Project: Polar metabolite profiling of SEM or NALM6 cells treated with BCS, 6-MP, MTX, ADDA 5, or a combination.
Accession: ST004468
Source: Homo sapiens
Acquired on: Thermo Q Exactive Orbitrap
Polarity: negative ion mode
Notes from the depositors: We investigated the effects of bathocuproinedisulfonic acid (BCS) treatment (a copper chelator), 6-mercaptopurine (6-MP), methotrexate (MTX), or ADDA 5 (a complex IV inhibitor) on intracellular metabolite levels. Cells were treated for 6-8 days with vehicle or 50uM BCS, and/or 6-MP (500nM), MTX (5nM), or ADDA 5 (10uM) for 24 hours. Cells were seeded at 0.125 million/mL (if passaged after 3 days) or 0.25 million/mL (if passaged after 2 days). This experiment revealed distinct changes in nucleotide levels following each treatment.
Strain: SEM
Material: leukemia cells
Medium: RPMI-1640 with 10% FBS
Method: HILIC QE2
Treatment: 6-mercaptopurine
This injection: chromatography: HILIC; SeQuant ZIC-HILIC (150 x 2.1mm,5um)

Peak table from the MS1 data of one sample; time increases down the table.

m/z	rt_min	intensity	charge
379.205	1.86	2.7e5	-
438.992	1.86	2.7e5	-
297.153	1.86	2.4e5	-
536.505	1.86	2.1e5	-
268.983	1.86	1.8e5	-
722.516	1.89	3.1e5	-
269.249	1.90	2.2e5	1
152.990	1.91	2.8e6	-
347.035	1.91	2.7e6	1
276.988	1.91	2.1e6	1
180.014	1.91	1.9e6	1
260.993	1.91	1.8e6	1
275.979	1.91	1.5e6	-
259.984	1.91	1.2e6	-
374.245	1.91	1.2e6	-
820.574	1.91	1.1e6	1
224.003	1.91	9.8e5	-
257.981	1.91	8.9e5	1
168.967	1.91	8.4e5	-
447.135	1.91	7.2e5	1
846.592	1.91	6.4e5	-
227.202	1.91	6.4e5	-
281.249	1.91	6.3e5	1
365.990	1.91	5.1e5	-
842.560	1.91	5.1e5	1
305.019	1.91	5.0e5	-
868.576	1.91	4.9e5	1
870.591	1.91	4.8e5	1
750.549	1.91	4.3e5	-
151.982	1.91	4.2e5	-
94.753	1.91	4.1e5	-
290.990	1.91	4.1e5	-
179.018	1.91	4.1e5	-
337.013	1.91	3.8e5	-
334.002	1.91	3.7e5	-
366.982	1.91	3.7e5	-
228.023	1.91	3.5e5	-
226.030	1.91	3.1e5	-
383.009	1.91	3.0e5	-
382.997	1.91	2.7e5	-
455.972	1.91	2.7e5	-
410.979	1.91	2.7e5	-
241.218	1.91	2.6e5	-
225.011	1.91	2.6e5	-
108.005	1.91	2.5e5	-
251.096	1.91	2.3e5	-
316.011	1.91	2.2e5	-
214.001	1.91	2.2e5	-
560.056	1.91	2.2e5	-
226.109	1.91	2.0e5	-
288.016	1.91	1.9e5	-
226.028	1.91	1.9e5	-
154.997	1.91	1.9e5	-
576.050	1.91	1.7e5	-
164.019	1.91	1.7e5	-
230.995	1.91	1.7e5	-
765.532	1.91	1.6e5	-
456.963	1.91	1.6e5	-
94.114	1.91	1.6e5	-
850.005	1.93	4.2e5	-
454.969	1.96	1.2e6	-
408.981	1.96	5.1e5	-
423.027	1.96	4.3e5	-
248.080	1.96	3.6e5	-
391.024	1.96	2.7e5	-
239.130	1.96	2.1e5	-
166.016	1.96	2.0e5	-
239.060	1.96	1.9e5	-
115.041	1.96	1.8e5	-
379.202	1.98	2.4e5	-
257.981	1.98	1.6e6	1
308.981	1.98	1.3e6	-
245.972	1.98	5.0e5	-
113.037	1.98	3.9e5	-
120.022	1.98	3.7e5	-
166.063	1.98	3.2e5	-
154.982	1.98	2.9e5	-
138.032	1.98	2.8e5	-
181.993	1.98	2.5e5	-
318.998	1.98	2.5e5	-
223.029	1.98	2.3e5	-
150.016	1.98	2.0e5	-
112.042	1.98	1.9e5	-
135.069	1.98	1.9e5	-
126.032	1.98	1.8e5	-
139.016	1.98	1.7e5	-
216.090	1.98	1.7e5	-
210.042	2.01	1.5e6	-
124.000	2.01	1.2e6	-
212.003	2.01	5.4e5	-
185.970	2.01	5.3e5	-
90.010	2.01	4.7e5	-
138.987	2.01	3.2e5	-
135.988	2.01	2.7e5	-
213.187	2.01	2.3e5	-
193.161	2.01	2.1e5	-
789.552	2.01	1.7e5	-
195.140	2.01	1.7e5	-
364.986	2.03	2.4e6	-
309.171	2.03	2.2e6	1
394.965	2.03	1.9e6	-
155.994	2.03	1.9e6	-
171.140	2.03	1.7e6	-
258.008	2.03	1.5e6	-
275.980	2.03	1.4e6	-
265.029	2.03	1.4e6	1
374.246	2.03	1.4e6	1
456.974	2.03	1.1e6	1
224.003	2.03	7.8e5	-
349.978	2.03	6.6e5	-
199.171	2.03	6.2e5	-
792.543	2.03	5.6e5	1
393.023	2.03	4.2e5	1
422.967	2.03	4.1e5	-
277.181	2.03	4.1e5	1
420.033	2.03	4.0e5	-
122.992	2.03	3.8e5	-
185.156	2.03	3.6e5	-
498.290	2.03	3.6e5	-
209.156	2.03	3.5e5	-
763.565	2.03	3.3e5	-
332.975	2.03	3.3e5	-
74.025	2.03	3.2e5	-
818.559	2.03	3.2e5	-
219.176	2.03	3.0e5	-
233.155	2.03	2.9e5	-
279.160	2.03	2.9e5	-
205.160	2.03	2.8e5	-
422.973	2.03	2.8e5	-
229.987	2.03	2.8e5	-
351.005	2.03	2.7e5	-
334.002	2.03	2.6e5	-
363.979	2.03	2.6e5	-
249.150	2.03	2.6e5	-
269.139	2.03	2.5e5	-
503.974	2.03	2.5e5	1
394.007	2.03	2.4e5	-
251.483	2.03	2.4e5	-
352.981	2.03	2.2e5	-
584.358	2.03	2.2e5	-
843.564	2.03	2.2e5	-
271.228	2.03	2.1e5	-
230.995	2.03	2.1e5	-
748.533	2.03	2.1e5	-
236.106	2.03	2.0e5	-
257.990	2.03	2.0e5	-
227.166	2.03	1.9e5	-
243.197	2.03	1.8e5	-
269.212	2.03	1.8e5	-
321.002	2.03	1.7e5	-
751.553	2.03	1.7e5	-
341.061	2.03	1.7e5	-
241.145	2.03	1.7e5	-
482.254	2.03	1.6e5	-
742.542	2.03	1.6e5	-
654.304	2.05	4.4e5	-
551.955	2.05	4.2e5	-
639.901	2.05	4.2e5	1
682.015	2.05	2.2e5	-
213.150	2.06	1.8e5	-
257.982	2.08	1.2e6	-
379.027	2.11	1.7e5	-
333.092	2.13	1.4e6	1
289.102	2.13	8.7e5	1
639.901	2.13	2.7e5	-
551.956	2.13	1.7e5	-
269.139	2.13	1.6e5	-
376.062	2.13	1.6e5	1
242.053	2.13	1.6e6	1
165.042	2.13	1.5e6	-
212.013	2.13	6.7e5	-
316.040	2.13	4.7e5	-
149.011	2.13	3.3e5	-
221.083	2.13	2.4e5	-
332.072	2.13	2.2e5	-
143.109	2.20	1.9e6	1
272.050	2.20	8.9e5	-
211.098	2.20	1.7e5	-
83.025	2.23	2.5e6	-
91.030	2.23	1.6e6	-
148.053	2.23	1.4e6	-
136.053	2.23	1.1e6	-
257.982	2.23	1.1e6	1
121.053	2.23	1.1e6	-
134.037	2.23	1.1e6	-
163.064	2.23	1.1e6	-
122.037	2.23	9.9e5	-
120.058	2.23	9.3e5	-
124.053	2.23	8.8e5	-
130.042	2.23	8.6e5	-
92.025	2.23	7.8e5	-
98.025	2.23	7.4e5	-
82.041	2.23	7.4e5	-
81.046	2.23	7.3e5	-
85.004	2.23	6.5e5	-
110.037	2.23	6.4e5	-
150.069	2.23	6.1e5	-
159.069	2.23	5.7e5	-
107.026	2.23	4.9e5	-
177.079	2.23	4.7e5	-
